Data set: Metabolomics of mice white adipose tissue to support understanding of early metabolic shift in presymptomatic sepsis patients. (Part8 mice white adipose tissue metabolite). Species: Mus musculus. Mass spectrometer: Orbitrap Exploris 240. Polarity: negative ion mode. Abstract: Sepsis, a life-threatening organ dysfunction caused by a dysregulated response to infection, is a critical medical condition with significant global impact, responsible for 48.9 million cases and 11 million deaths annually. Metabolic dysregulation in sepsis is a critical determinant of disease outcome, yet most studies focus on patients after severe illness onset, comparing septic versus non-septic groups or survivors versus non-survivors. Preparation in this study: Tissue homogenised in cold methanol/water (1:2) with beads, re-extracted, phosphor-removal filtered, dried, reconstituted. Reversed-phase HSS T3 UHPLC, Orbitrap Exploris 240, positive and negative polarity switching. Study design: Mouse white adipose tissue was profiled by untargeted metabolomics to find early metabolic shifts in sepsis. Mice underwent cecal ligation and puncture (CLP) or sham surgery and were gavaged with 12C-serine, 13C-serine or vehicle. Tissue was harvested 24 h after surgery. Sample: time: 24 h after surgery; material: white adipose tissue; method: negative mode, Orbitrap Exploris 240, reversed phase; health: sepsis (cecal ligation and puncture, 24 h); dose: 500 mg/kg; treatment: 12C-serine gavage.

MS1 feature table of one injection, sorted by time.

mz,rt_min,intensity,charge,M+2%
204.974,13.42,3.3e4,-,-
603.795,13.42,3.2e4,-,-
248.922,13.42,3.1e4,-,-
602.765,13.42,3.1e4,-,-
388.890,13.42,2.6e4,-,-
127.942,13.43,5.7e4,-,-
83.931,13.43,4.9e4,-,-
641.777,13.43,3.2e4,-,-
553.876,13.43,2.9e4,-,-
327.906,13.44,2.9e4,-,-
251.915,13.44,2.7e4,-,-
206.855,13.45,4.4e4,-,-
365.884,13.45,4.3e4,-,-
189.889,13.45,3.3e4,-,-
500.784,13.45,2.7e4,-,-
114.949,13.45,2.7e4,-,-
343.893,13.46,3.2e4,-,-
261.881,13.46,2.9e4,-,-
722.793,13.46,2.8e4,-,-
208.977,13.47,3.7e4,-,-
203.074,13.47,3.7e4,-,-
414.851,13.47,3.6e4,-,-
173.876,13.47,3.0e4,-,-
330.827,13.47,2.7e4,-,-
182.902,13.48,3.4e4,-,-
158.893,13.48,3.2e4,-,-
123.911,13.48,3.1e4,-,-
617.768,13.50,4.0e4,-,-
398.887,13.50,3.2e4,-,-
324.908,13.50,3.2e4,-,-
498.851,13.50,2.7e4,-,-
348.839,13.50,2.6e4,-,-
102.934,13.51,7.5e4,-,-
517.779,13.51,3.9e4,-,-
164.895,13.51,3.9e4,-,-
535.807,13.51,3.3e4,-,-
191.937,13.51,3.2e4,-,-
407.879,13.51,3.1e4,-,-
244.884,13.51,3.1e4,-,-
392.893,13.51,2.7e4,-,-
230.905,13.52,4.0e4,-,-
172.830,13.52,3.6e4,-,-
324.846,13.52,3.4e4,-,-
218.952,13.52,3.2e4,-,-
367.877,13.52,2.9e4,-,-
657.718,13.53,3.8e4,-,-
248.922,13.53,3.1e4,-,-
138.899,13.53,2.9e4,-,-
330.899,13.53,2.8e4,-,-
236.920,13.53,2.7e4,-,-
209.929,13.53,2.7e4,-,-
219.950,13.54,8.9e4,-,-
679.705,13.54,4.3e4,-,-
790.695,13.54,4.1e4,-,-
544.818,13.54,4.1e4,-,-
260.981,13.54,3.0e4,-,-
328.891,13.54,2.7e4,-,-
165.894,13.55,3.2e4,-,-
347.841,13.55,3.0e4,-,-
483.791,13.55,2.8e4,-,-
224.909,13.56,4.4e4,-,-
403.849,13.56,3.8e4,-,-
276.896,13.56,3.3e4,-,-
260.902,13.56,3.1e4,-,-
130.939,13.56,2.7e4,-,-
131.944,13.57,3.6e4,-,-
186.888,13.57,2.9e4,-,-
426.829,13.58,3.7e4,-,-
451.808,13.58,3.6e4,-,-
221.842,13.58,3.3e4,-,-
327.906,13.58,3.1e4,-,-
553.876,13.58,3.0e4,-,-
591.763,13.58,2.7e4,-,-
297.925,13.59,4.8e4,-,-
130.984,13.59,3.7e4,-,-
687.755,13.59,3.3e4,-,-
158.939,13.61,4.4e4,-,-
519.778,13.61,4.3e4,-,-
147.935,13.61,4.1e4,-,-
557.871,13.61,3.9e4,-,-
246.908,13.61,3.6e4,-,-
256.867,13.61,2.8e4,-,-
223.901,13.62,1.3e5,-,-
860.678,13.62,4.6e4,-,-
305.870,13.62,3.6e4,-,-
192.890,13.62,3.5e4,-,-
477.778,13.62,3.1e4,-,-
466.795,13.62,3.0e4,-,-
219.951,13.63,1.1e5,-,-
678.796,13.63,3.4e4,-,-
308.864,13.64,4.2e4,-,-
611.717,13.64,3.9e4,-,-
657.718,13.64,3.7e4,-,-
142.929,13.64,3.2e4,-,-
324.846,13.64,3.0e4,-,-
214.926,13.64,2.9e4,-,-
102.934,13.65,8.0e4,-,-
667.704,13.65,3.6e4,-,-
450.842,13.65,3.2e4,-,-
309.857,13.66,4.4e4,-,-
355.849,13.66,4.0e4,-,-
556.720,13.67,4.4e4,-,-
778.711,13.67,3.7e4,-,-
274.960,13.67,3.7e4,-,-
248.922,13.67,3.4e4,-,-
119.033,13.67,3.0e4,-,-
414.851,13.67,3.0e4,-,-
507.876,13.67,2.9e4,-,-
289.895,13.68,4.4e4,-,-
158.893,13.68,3.4e4,-,-
320.834,13.68,3.4e4,-,-
539.826,13.68,3.3e4,-,-
114.949,13.68,3.0e4,-,-
437.814,13.68,3.0e4,-,-
344.864,13.68,2.9e4,-,-
199.887,13.69,4.2e4,-,-
748.724,13.69,3.7e4,-,-
230.905,13.69,2.9e4,-,-
176.949,13.70,4.1e4,-,-
348.839,13.70,3.9e4,-,-
136.872,13.70,3.4e4,-,-
679.705,13.70,3.0e4,-,-
350.858,13.70,2.7e4,-,-
690.750,13.70,2.6e4,-,-
195.904,13.71,3.7e4,-,-
535.807,13.71,3.1e4,-,-
186.888,13.71,2.8e4,-,-
463.890,13.73,4.4e4,-,-
147.939,13.73,3.3e4,-,-
756.740,13.73,3.0e4,-,-
256.868,13.74,3.8e4,-,-
525.772,13.74,3.4e4,-,-
261.889,13.74,3.2e4,-,-
288.936,13.75,5.2e4,-,-
343.893,13.75,4.0e4,-,-
606.788,13.75,3.4e4,-,-
204.974,13.75,3.0e4,-,-
271.874,13.76,4.7e4,-,-
146.884,13.76,3.8e4,-,-
83.931,13.76,3.1e4,-,-
625.859,13.76,2.7e4,-,-
173.876,13.76,2.6e4,-,-
462.878,13.77,7.2e4,-,-
318.798,13.77,4.8e4,-,-
238.858,13.77,3.7e4,-,-
522.776,13.77,3.5e4,-,-
134.875,13.77,3.2e4,-,-
766.694,13.77,3.2e4,-,-
507.876,13.77,2.9e4,-,-
126.874,13.78,4.7e4,-,-
464.803,13.78,4.4e4,-,-
266.896,13.78,3.8e4,-,-
407.879,13.78,3.5e4,-,-
102.934,13.79,9.5e4,-,-
515.823,13.79,5.0e4,-,-
550.799,13.79,4.1e4,-,-
624.707,13.80,3.7e4,-,-
136.906,13.80,3.5e4,-,-
493.820,13.80,2.9e4,-,-
134.988,13.80,2.7e4,-,-
219.951,13.81,1.3e5,-,-
246.908,13.81,4.6e4,-,-
320.834,13.81,3.7e4,-,-
324.846,13.81,3.2e4,-,-
123.911,13.81,3.0e4,-,-
349.867,13.82,5.4e4,-,-
579.812,13.82,3.7e4,-,-
678.797,13.82,3.1e4,-,-
220.945,13.82,3.0e4,-,-
533.808,13.82,2.9e4,-,-
390.873,13.83,5.0e4,-,-
690.750,13.83,4.1e4,-,-
124.891,13.83,3.7e4,-,-
790.697,13.83,3.5e4,-,-
165.894,13.83,2.9e4,-,-
102.934,13.85,7.5e4,-,-
191.946,13.85,3.4e4,-,-
350.858,13.85,3.1e4,-,-
333.865,13.85,3.0e4,-,-
223.951,13.86,4.6e4,-,-
131.944,13.86,3.4e4,-,-
530.792,13.86,3.3e4,-,-
178.904,13.86,3.3e4,-,-
482.812,13.86,3.1e4,-,-
538.826,13.86,2.9e4,-,-
561.865,13.86,2.8e4,-,-
325.907,13.87,5.1e4,-,-
481.792,13.88,4.5e4,-,-
342.854,13.88,4.1e4,-,-
606.788,13.88,3.2e4,-,-
159.887,13.89,3.9e4,-,-
266.896,13.89,3.8e4,-,-
141.936,13.89,3.4e4,-,-
178.961,13.89,2.6e4,-,-
394.817,13.89,2.6e4,-,-
594.838,13.90,3.9e4,-,-
130.984,13.90,3.5e4,-,-
582.881,13.91,3.5e4,-,-
186.888,13.91,3.5e4,-,-
348.839,13.91,3.2e4,-,-
337.876,13.91,2.6e4,-,-
154.974,13.92,4.8e4,-,-
305.870,13.92,4.2e4,-,-
228.897,13.92,3.6e4,-,-
349.903,13.93,4.0e4,-,-
290.890,13.93,3.2e4,-,-
193.997,13.93,3.2e4,-,-
219.951,13.94,1.3e5,-,-
778.711,13.94,3.7e4,-,-
450.842,13.94,3.2e4,-,-
173.876,13.95,3.6e4,-,-
414.851,13.95,3.0e4,-,-
204.974,13.95,3.0e4,-,-
477.778,13.97,3.4e4,-,-
517.779,13.97,3.3e4,-,-
314.848,13.97,3.3e4,-,-
168.836,13.97,3.1e4,-,-
174.952,13.97,2.9e4,-,-
174.961,13.97,2.8e4,-,-
669.749,13.98,4.3e4,-,-
102.934,13.99,8.8e4,-,-
327.906,13.99,3.6e4,-,-
507.876,13.99,3.3e4,-,-
463.890,13.99,3.3e4,-,-
793.691,14.00,3.9e4,-,-
101.981,14.00,3.5e4,-,-
766.695,14.00,3.4e4,-,-
131.944,14.00,3.3e4,-,-
262.858,14.00,3.2e4,-,-
256.921,14.00,3.0e4,-,-
340.203,14.00,3.0e4,-,-
221.843,14.00,2.8e4,-,-
522.777,14.01,3.1e4,-,-
324.908,14.01,3.0e4,-,-
553.876,14.02,4.0e4,-,-
223.901,14.03,1.1e5,-,-
372.900,14.03,4.3e4,-,-
302.874,14.03,4.1e4,-,-
216.870,14.03,3.7e4,-,-
117.000,14.03,3.2e4,-,-
306.859,14.03,3.1e4,-,-
541.824,14.04,3.9e4,-,-
256.868,14.04,3.4e4,-,-
535.807,14.04,3.1e4,-,-
582.882,14.04,2.9e4,-,-
349.867,14.05,5.4e4,-,-
251.915,14.05,3.9e4,-,-
350.857,14.05,3.3e4,-,-
186.113,14.05,2.9e4,-,-
250.884,14.06,4.3e4,-,-
271.874,14.06,3.6e4,-,-
466.796,14.06,3.1e4,-,-
157.863,14.08,3.4e4,-,-
130.984,14.08,3.2e4,-,-
102.933,14.09,8.1e4,-,-
214.880,14.09,3.3e4,-,-
285.853,14.09,3.1e4,-,-
452.923,14.09,3.1e4,-,-
321.872,14.09,3.0e4,-,-
214.926,14.09,2.8e4,-,-
223.901,14.10,1.3e5,-,-
610.810,14.10,5.6e4,-,-
158.939,14.10,4.2e4,-,-
617.767,14.10,3.7e4,-,-
748.724,14.10,3.3e4,-,-
483.792,14.10,3.2e4,-,-
187.097,14.10,3.1e4,-,-
134.875,14.10,2.9e4,-,-
201.867,14.11,4.6e4,-,-
496.790,14.11,4.3e4,-,-
132.923,14.12,5.5e4,-,-
403.849,14.12,4.6e4,-,-
174.926,14.12,4.4e4,-,-
367.877,14.12,3.5e4,-,-
158.893,14.12,2.9e4,-,-
236.920,14.12,2.8e4,-,-
363.882,14.13,3.9e4,-,-
162.934,14.13,3.8e4,-,-
557.871,14.13,3.7e4,-,-
306.925,14.13,2.6e4,-,-
147.935,14.14,3.9e4,-,-
860.677,14.14,2.7e4,-,-
227.887,14.14,2.7e4,-,-
274.960,14.15,4.0e4,-,-
130.984,14.15,3.4e4,-,-
678.797,14.15,3.4e4,-,-
147.942,14.16,4.2e4,-,-
616.768,14.16,4.0e4,-,-
522.776,14.16,3.8e4,-,-
437.814,14.16,3.2e4,-,-
450.843,14.16,3.2e4,-,-
181.907,14.16,2.8e4,-,-
219.951,14.17,1.3e5,-,-
172.830,14.17,3.5e4,-,-
193.997,14.17,3.5e4,-,-
325.907,14.18,4.7e4,-,-
333.865,14.18,3.1e4,-,-
320.833,14.18,2.6e4,-,-
462.878,14.20,7.2e4,-,-
357.922,14.20,5.1e4,-,-
251.938,14.20,3.8e4,-,-
146.884,14.21,3.2e4,-,-
348.839,14.21,2.9e4,-,-
168.836,14.22,3.5e4,-,-
482.811,14.22,2.9e4,-,-
538.801,14.23,3.6e4,-,-
147.939,14.23,3.4e4,-,-
270.971,14.24,4.8e4,-,-
533.808,14.24,3.4e4,-,-
210.916,14.24,3.2e4,-,-
182.902,14.25,3.8e4,-,-
541.824,14.25,3.7e4,-,-
344.864,14.25,3.1e4,-,-
183.856,14.26,1.2e5,-,-
147.947,14.26,6.0e4,-,-
312.837,14.26,5.2e4,-,-
372.901,14.26,4.0e4,-,-
284.878,14.26,3.9e4,-,-
259.872,14.26,3.7e4,-,-
141.936,14.26,3.6e4,-,-
165.894,14.26,3.6e4,-,-
135.895,14.26,2.7e4,-,-
539.825,14.27,3.8e4,-,-
324.908,14.27,3.6e4,-,-
158.893,14.27,3.3e4,-,-
100.953,14.27,3.1e4,-,-
318.872,14.27,3.1e4,-,-
89.941,14.28,5.5e4,-,-
96.960,14.28,3.7e4,-,-
214.880,14.28,3.4e4,-,-
790.695,14.28,2.7e4,-,-
238.858,14.31,2.7e4,-,-
123.911,14.32,3.7e4,-,-
582.881,14.32,3.4e4,-,-
174.961,14.32,2.9e4,-,-
322.889,14.33,2.7e4,-,-
114.949,14.33,2.7e4,-,-
576.863,14.34,4.8e4,-,-
474.781,14.34,3.9e4,-,-
319.890,14.34,3.8e4,-,-
488.808,14.34,2.6e4,-,-
464.803,14.35,4.2e4,-,-
130.984,14.35,4.2e4,-,-
452.923,14.36,4.7e4,-,-
306.908,14.36,4.3e4,-,-
669.749,14.36,4.0e4,-,-
407.879,14.36,3.8e4,-,-
466.796,14.36,3.1e4,-,-
465.166,14.37,5.2e4,-,-
398.887,14.37,4.2e4,-,-
550.799,14.37,4.1e4,-,-
224.909,14.37,3.4e4,-,-
493.818,14.37,3.1e4,-,-
276.896,14.38,3.9e4,-,-
451.808,14.38,3.9e4,-,-
463.890,14.38,3.9e4,-,-
260.902,14.38,3.8e4,-,-
404.954,14.38,3.4e4,-,-
256.921,14.38,3.3e4,-,-
343.893,14.38,3.0e4,-,-
437.814,14.38,3.0e4,-,-
617.767,14.38,2.6e4,-,-
565.097,14.39,3.8e4,-,-
318.891,14.39,3.2e4,-,-
218.952,14.39,3.2e4,-,-
189.889,14.39,3.2e4,-,-
518.831,14.40,5.0e4,-,-
199.887,14.40,4.8e4,-,-
327.906,14.40,3.5e4,-,-
496.790,14.41,4.2e4,-,-
383.190,14.43,1.4e5,-,-
470.198,14.43,8.5e4,1,-
473.191,14.43,7.0e4,-,-
446.103,14.43,7.0e4,-,-
466.161,14.43,6.7e4,-,-
712.459,14.43,5.3e4,-,-
452.181,14.43,4.5e4,-,-
142.929,14.43,4.3e4,-,-
507.876,14.43,4.0e4,-,-
328.890,14.43,4.0e4,-,-
444.879,14.43,3.8e4,-,-
410.198,14.43,3.7e4,-,-
168.836,14.43,3.4e4,-,-
404.160,14.43,3.2e4,-,-
114.949,14.43,3.1e4,-,-
189.940,14.43,2.7e4,-,-
402.164,14.44,1.3e5,-,-
134.895,14.44,1.3e5,-,-
200.859,14.44,9.9e4,-,-
444.106,14.44,7.4e4,-,-
440.155,14.44,7.1e4,-,-
487.170,14.44,6.9e4,-,-
175.962,14.44,6.5e4,-,-
201.867,14.44,5.0e4,-,-
171.947,14.44,4.4e4,-,-
248.922,14.44,3.9e4,-,-
542.180,14.44,3.8e4,-,-
442.152,14.44,3.7e4,-,-
538.186,14.44,3.7e4,-,-
235.827,14.44,3.6e4,-,-
